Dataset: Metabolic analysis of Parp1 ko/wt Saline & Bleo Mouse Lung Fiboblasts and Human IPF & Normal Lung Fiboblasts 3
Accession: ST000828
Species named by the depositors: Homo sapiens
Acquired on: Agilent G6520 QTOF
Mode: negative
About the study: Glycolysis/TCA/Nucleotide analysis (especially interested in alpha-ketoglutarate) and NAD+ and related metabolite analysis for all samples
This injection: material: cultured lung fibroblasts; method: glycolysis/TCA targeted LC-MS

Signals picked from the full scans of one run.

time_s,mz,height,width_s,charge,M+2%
96,703.549,1.6e4,8,1,19
96,651.512,5.5e3,6,1,-
96,699.518,5.4e3,8,1,-
96,653.529,5.2e3,7,-,-
96,701.531,5.0e3,7,1,-
97,239.059,6.7e3,8,1,13
97,675.513,6.5e3,8,1,57
97,313.078,5.2e3,8,1,-
97,223.027,5.0e3,9,-,-
98,572.479,1.8e4,6,1,46
98,165.040,6.4e3,8,-,-
98,586.495,5.6e3,7,1,51
98,682.581,5.5e3,6,1,39
98,680.559,4.7e3,5,-,-
99,695.310,4.0e3,6,1,-
100,437.289,1.3e4,7,1,22
100,415.304,7.6e3,8,-,-
100,461.290,5.1e3,8,1,-
100,413.276,3.7e3,7,1,-
101,479.218,8.0e3,7,1,38
101,389.288,4.2e3,8,-,-
101,461.288,4.2e3,11,1,-
111,480.306,3.6e3,15,1,-
112,555.347,9.5e3,16,-,-
113,530.300,1.6e4,14,1,36
113,556.326,8.0e3,15,1,106
114,578.340,4.2e3,38,1,-
115,554.344,3.1e4,15,-,-
115,580.357,5.1e3,18,1,-
116,582.375,1.8e4,15,1,-
118,790.559,1.7e5,12,1,-
118,840.573,5.0e4,13,1,-
118,864.575,3.1e4,12,1,-
118,866.587,1.9e4,13,1,-
118,788.545,8.5e3,14,-,-
118,838.560,6.1e3,15,1,-
118,814.557,5.2e3,6,-,-
119,818.590,1.1e5,14,1,22
119,816.573,7.2e4,12,1,-
119,764.544,3.8e4,14,1,-
119,868.607,2.9e4,13,-,-
119,770.533,8.2e3,19,-,-
119,796.556,6.7e3,7,1,-
119,804.592,6.4e3,16,1,61
119,740.509,4.3e3,23,1,-
119,852.608,3.9e3,13,1,65
120,792.574,2.4e5,17,1,17
120,844.608,2.6e4,18,-,-
120,766.528,2.4e4,20,1,97
120,846.623,2.0e4,7,1,27
120,892.605,9.3e3,14,1,-
120,824.583,6.1e3,19,1,83
120,894.617,5.4e3,14,1,-
120,718.543,5.0e3,15,-,-
120,802.582,4.0e3,17,-,-
120,850.594,3.7e3,7,1,-
121,761.580,4.5e4,18,1,26
121,630.495,7.7e3,6,-,-
121,772.534,4.2e3,15,1,-
122,746.512,1.3e4,14,1,-
122,776.569,1.2e4,17,1,93
122,722.511,1.1e4,13,1,-
122,748.527,1.0e4,14,1,-
122,716.534,5.6e3,18,-,-
122,738.517,4.5e3,15,1,-
122,771.535,3.8e3,24,-,-
123,869.656,1.5e4,13,-,-
123,789.602,8.2e3,16,-,-
124,871.690,2.8e4,16,1,-
124,750.541,1.3e4,14,1,-
124,795.581,1.1e4,14,-,-
124,774.544,9.5e3,14,1,-
124,843.642,8.2e3,14,-,-
124,687.577,6.1e3,17,-,-
124,689.543,4.0e3,23,-,-
125,596.525,1.5e5,21,1,16
125,653.536,8.1e4,22,1,19
125,610.540,5.7e4,21,1,11
125,627.517,5.2e4,20,1,-
125,625.513,2.9e4,18,1,-
125,678.595,2.8e4,20,-,-
125,652.561,2.4e4,19,-,-
125,694.633,1.2e4,21,-,-
125,698.568,1.2e4,21,-,-
125,692.620,1.0e4,22,1,-
125,724.646,9.2e3,19,-,-
125,728.556,9.1e3,22,-,-
125,659.529,6.6e3,23,1,-
125,638.580,3.9e3,15,-,-
125,734.659,3.7e3,23,-,-
125,742.542,3.6e3,12,-,-
126,680.596,5.3e4,19,-,-
126,681.579,3.4e4,20,-,-
126,729.565,1.4e4,23,1,-
126,810.680,1.3e4,19,-,-
126,731.580,1.0e4,21,1,29
126,726.556,5.7e3,20,-,-
126,673.500,5.3e3,24,1,-
126,666.616,4.4e3,20,-,-
126,623.528,4.3e3,20,-,-
